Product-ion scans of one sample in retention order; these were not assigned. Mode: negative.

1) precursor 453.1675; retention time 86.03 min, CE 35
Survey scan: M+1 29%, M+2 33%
Ion m/z: 174.9538,255.2884,273.2215,355.3349,407.3026,435.2856
INTENSITY: 30.8,10.3,4.3,3.0,100.0,6.5

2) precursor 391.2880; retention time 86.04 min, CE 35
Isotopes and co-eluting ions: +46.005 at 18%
Ion m/z: 327.3588,337.2878,345.2150,345.8649,347.2512,355.3029,373.3206,375.4435
INTENSITY: 19.3,3.1,100.0,6.3,6.0,4.0,45.8,3.6

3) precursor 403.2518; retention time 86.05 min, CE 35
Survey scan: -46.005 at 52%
Ion m/z: 160.9731,180.8337,267.1566,272.2560,323.2380,329.0000,339.3152,343.2956,354.6982,357.1972,359.1510,360.8516,371.4425,374.9707,385.2401,387.4574,397.3213
INTENSITY: 3.0,4.3,3.7,4.3,3.6,3.5,50.5,12.6,3.3,100.0,30.0,3.6,5.1,3.1,81.1,23.7,5.4

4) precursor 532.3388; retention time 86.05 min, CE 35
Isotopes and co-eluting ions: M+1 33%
Ion m/z: 279.3438,496.2015,514.4655
INTENSITY: 100.0,4.9,6.3

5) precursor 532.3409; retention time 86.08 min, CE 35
Ion m/z: 270.2104,279.2405,496.3568
INTENSITY: 5.7,100.0,7.8

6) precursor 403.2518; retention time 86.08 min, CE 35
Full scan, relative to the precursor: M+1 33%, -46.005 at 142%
Ion m/z: 148.9468,151.1125,217.1297,289.2759,302.9287,335.1011,339.3455,340.2558,343.0472,357.2020,359.3322,371.2989,372.3551,375.3294,384.7361,385.3872,387.3994
INTENSITY: 12.8,3.6,3.5,3.1,3.6,5.0,96.4,3.3,17.4,65.5,25.7,8.6,7.8,14.1,10.4,100.0,29.5

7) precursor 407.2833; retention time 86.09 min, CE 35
Ion m/z: 343.3976,360.9467,389.3147
INTENSITY: 8.9,3.2,100.0

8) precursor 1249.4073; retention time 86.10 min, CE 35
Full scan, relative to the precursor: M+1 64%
Ion m/z: 475.3748,503.3609,537.4268,601.8572,625.1816,627.7001,722.4415,739.2211,799.4963,911.8448,937.1949,973.3220,973.9387,1006.2189,1068.1873,1084.3112,1085.3099,1110.6738,1111.4514,1118.1615,1129.3127,1179.7571,1230.0957
INTENSITY: 19.2,24.7,8.7,7.7,16.2,31.3,20.5,50.6,8.3,51.8,39.4,67.6,15.6,5.8,20.0,14.3,7.7,11.5,45.8,23.9,100.0,65.7,83.0

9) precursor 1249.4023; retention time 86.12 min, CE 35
Ion m/z: 505.2366,507.1606,624.1912,748.4605,786.8273,787.4867,825.4166,937.0132,937.6257,938.2516,991.0258,1042.3875,1084.2249,1102.4058,1107.3035,1110.5596,1111.4763,1119.8820,1127.1499,1128.8986,1141.1982,1179.8242,1189.0646,1204.0935
INTENSITY: 4.3,10.3,4.4,4.7,5.0,23.8,5.6,33.6,17.0,5.5,5.5,13.4,24.6,20.0,18.0,53.6,100.0,39.8,22.6,12.5,5.6,38.1,10.5,30.2

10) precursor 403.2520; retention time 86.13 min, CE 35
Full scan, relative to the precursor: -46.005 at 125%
Ion m/z: 149.0661,223.2078,255.3133,287.1471,291.1919,304.1328,318.9728,331.1711,339.3789,341.2818,343.2462,357.2076,357.9441,359.2295,367.2434,371.0287,376.4656,385.2005,386.3084,387.3121
INTENSITY: 9.0,10.7,4.4,5.6,6.4,5.5,12.4,4.7,86.4,7.7,12.8,100.0,4.9,38.1,3.2,3.4,6.1,91.2,3.8,58.2

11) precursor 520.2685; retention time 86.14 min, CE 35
Ion m/z: 152.8812,339.0945,432.6920,433.3847,474.2707,475.4725,484.0589,501.4260,502.4621,503.5298,504.5687
INTENSITY: 11.8,3.4,7.1,100.0,18.7,6.1,8.1,22.0,24.7,5.9,4.8

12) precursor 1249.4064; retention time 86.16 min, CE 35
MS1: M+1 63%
Ion m/z: 357.1903,441.2683,527.0487,625.2286,626.2564,641.8068,884.1680,1050.4742,1074.2230,1084.4536,1110.6169,1111.3438,1128.6321,1129.3530,1166.3514,1206.0447,1223.3352
INTENSITY: 20.9,16.5,24.1,16.7,24.5,26.3,32.2,14.2,7.6,17.3,15.0,100.0,74.2,36.0,74.5,12.0,16.6

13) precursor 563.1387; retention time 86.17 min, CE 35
Ion m/z: 269.1243,311.0024,431.1711
INTENSITY: 100.0,4.3,17.8

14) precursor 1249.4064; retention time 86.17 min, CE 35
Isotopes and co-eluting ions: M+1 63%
Ion m/z: 487.0779,594.5341,757.3731,762.3012,784.0543,800.4242,936.3717,937.3165,960.1295,973.4158,1025.5388,1032.6328,1058.0211,1061.5992,1086.5161,1093.2133,1111.1647,1112.5349,1126.3121,1232.6069
INTENSITY: 19.3,3.2,11.4,10.8,8.8,9.0,7.4,18.4,5.0,13.0,10.8,4.1,5.3,25.7,6.9,15.4,100.0,8.5,4.3,4.7

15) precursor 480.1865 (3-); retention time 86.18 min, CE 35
Ion m/z: 225.4648,255.2689,282.1731,283.2814,301.4498,349.6978,359.1175,373.3270,418.2946,421.7104,427.7142,433.4630,434.1208,435.1797,436.2029,461.0460,462.1642,462.9472,1405.9659
INTENSITY: 3.6,6.6,100.0,10.4,3.3,5.2,3.1,6.1,4.8,3.3,4.7,11.7,5.7,16.6,3.0,4.2,26.2,4.5,3.1

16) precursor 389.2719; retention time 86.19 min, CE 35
Ion m/z: 343.1219,371.3091,372.3539,373.3510
INTENSITY: 7.0,100.0,16.7,16.8

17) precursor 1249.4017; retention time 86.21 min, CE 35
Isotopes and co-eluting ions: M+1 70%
Ion m/z: 757.4561,772.6602,787.3869,817.4791,929.4041,973.1464,1057.7075,1067.5847,1069.5686,1085.5452,1111.2014,1112.5261,1129.2437,1203.5557
INTENSITY: 7.3,4.0,3.5,3.4,3.8,4.3,7.7,4.7,5.1,4.5,100.0,12.4,13.4,4.8

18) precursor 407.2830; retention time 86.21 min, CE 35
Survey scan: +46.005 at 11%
Ion m/z: 343.4153,389.3455
INTENSITY: 12.5,100.0

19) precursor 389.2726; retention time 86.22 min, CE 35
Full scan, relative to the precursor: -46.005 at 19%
Ion m/z: 343.2772,345.2766,371.3129,372.3846,373.4297
INTENSITY: 8.7,3.7,100.0,17.1,13.7

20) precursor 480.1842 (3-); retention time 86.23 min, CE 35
Ion m/z: 196.0418,255.4332,281.2500,282.2836,283.2130,283.8365,339.5017,353.1866,354.2885,386.2506,392.3504,407.3281,416.7145,417.4281,422.3925,433.8935,435.3150,436.1076,444.0488,461.8529,462.4702,470.8663
INTENSITY: 4.3,15.0,43.5,100.0,9.2,3.3,4.4,3.2,3.1,4.4,3.2,8.1,3.1,3.1,3.4,11.6,10.6,7.3,4.8,26.5,3.1,4.9

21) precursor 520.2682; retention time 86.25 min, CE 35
Ion m/z: 152.9886,413.0734,433.3383,474.0740,499.5781,501.4416,502.4498,503.5011,505.6613
INTENSITY: 10.1,3.1,100.0,7.2,3.7,33.5,13.0,4.5,4.3

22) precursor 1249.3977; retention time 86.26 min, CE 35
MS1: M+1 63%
Ion m/z: 503.1056,600.8350,625.4097,636.2876,641.4767,699.2490,773.1211,788.3444,799.5464,817.2146,861.3286,875.5952,933.7875,935.5542,937.0660,941.7114,973.3811,1077.6899,1085.4766,1111.3359,1129.0880,1130.0936,1148.5656,1161.4532,1162.2832,1205.6191,1228.2200,1234.9346
INTENSITY: 7.1,28.8,14.7,19.9,12.9,65.1,3.5,54.7,8.8,20.9,22.3,17.2,4.6,22.1,21.1,11.5,18.6,14.1,21.3,97.3,20.4,6.5,6.3,3.4,10.5,12.6,100.0,14.1

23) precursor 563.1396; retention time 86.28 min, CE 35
Ion m/z: 255.3174,269.0950,431.2778
INTENSITY: 4.5,100.0,15.2

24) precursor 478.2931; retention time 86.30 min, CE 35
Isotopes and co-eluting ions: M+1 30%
Ion m/z: 281.2833
INTENSITY: 100.0

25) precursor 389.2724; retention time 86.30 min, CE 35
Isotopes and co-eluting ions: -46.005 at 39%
Ion m/z: 343.0806,371.3110,372.2927,373.3412
INTENSITY: 6.0,100.0,13.0,12.9

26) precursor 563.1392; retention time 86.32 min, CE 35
Ion m/z: 269.0764,391.3647,431.1403,443.2504,517.3794
INTENSITY: 100.0,3.0,14.5,3.3,3.3

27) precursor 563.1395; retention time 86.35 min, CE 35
Ion m/z: 269.1487,311.1406,409.3381,431.3061,443.2173
INTENSITY: 100.0,6.3,3.6,17.9,3.6

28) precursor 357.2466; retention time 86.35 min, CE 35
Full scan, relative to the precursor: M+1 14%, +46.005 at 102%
Ion m/z: 215.1208,229.2034,243.1771,259.2440,271.1605,285.2592,299.2495,311.2389,313.3339,323.3258,329.2529,339.2566,341.2312
INTENSITY: 4.6,8.2,3.6,3.2,5.3,8.3,3.6,3.4,12.0,12.1,5.0,100.0,11.6

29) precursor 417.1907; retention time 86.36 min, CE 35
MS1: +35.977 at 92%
Ion m/z: 163.1909,185.1496,200.2419,229.0297,243.2307,247.0461,249.0455,269.2493,273.2624,281.1462,297.1744,299.3113,301.1343,311.2595,313.3508,315.0132,323.3026,339.0447,343.1160,355.3027,357.2380,369.3037,371.0647,373.3809,381.1647,388.4403,389.6552,395.3300,398.8500,400.7592,409.2870
INTENSITY: 4.2,11.2,4.4,4.3,13.7,12.5,4.8,39.6,5.7,10.7,33.8,100.0,5.1,16.3,23.3,5.3,4.3,10.6,22.2,25.7,15.8,3.5,22.8,31.1,3.7,13.7,6.1,6.0,46.4,7.0,3.3

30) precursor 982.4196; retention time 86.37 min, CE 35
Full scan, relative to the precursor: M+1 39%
Ion m/z: 290.2906,308.0173,497.1536,511.1695,534.1155,563.9877,564.8325,615.4498,633.5717,639.2325,646.1569,722.3674,740.1763,756.5414,784.1072,808.3262,810.6576,835.8812,838.8960,844.3121,886.3052,891.2810,913.9053,920.1681,928.1499,933.9164,935.6136,936.5386,938.7666,946.3923,964.2216,965.1550
INTENSITY: 12.1,13.4,15.2,37.5,9.8,13.9,8.4,20.7,11.3,10.4,35.7,39.6,13.5,3.5,19.6,24.8,6.6,5.8,11.6,100.0,7.1,9.7,8.4,22.2,11.2,9.3,7.1,70.2,29.6,91.6,72.0,8.1

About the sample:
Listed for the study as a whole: Petroselinum crispum, blank sample
Instrument: LTQ-FT (Thermo Fisher Scientific)
Run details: organism: Petroselinum crispum; tissue: root; cultivar: Paramount; treatment: cultivation shelf grown, 34S labeled
Dataset: LC-MS analysis of parsley
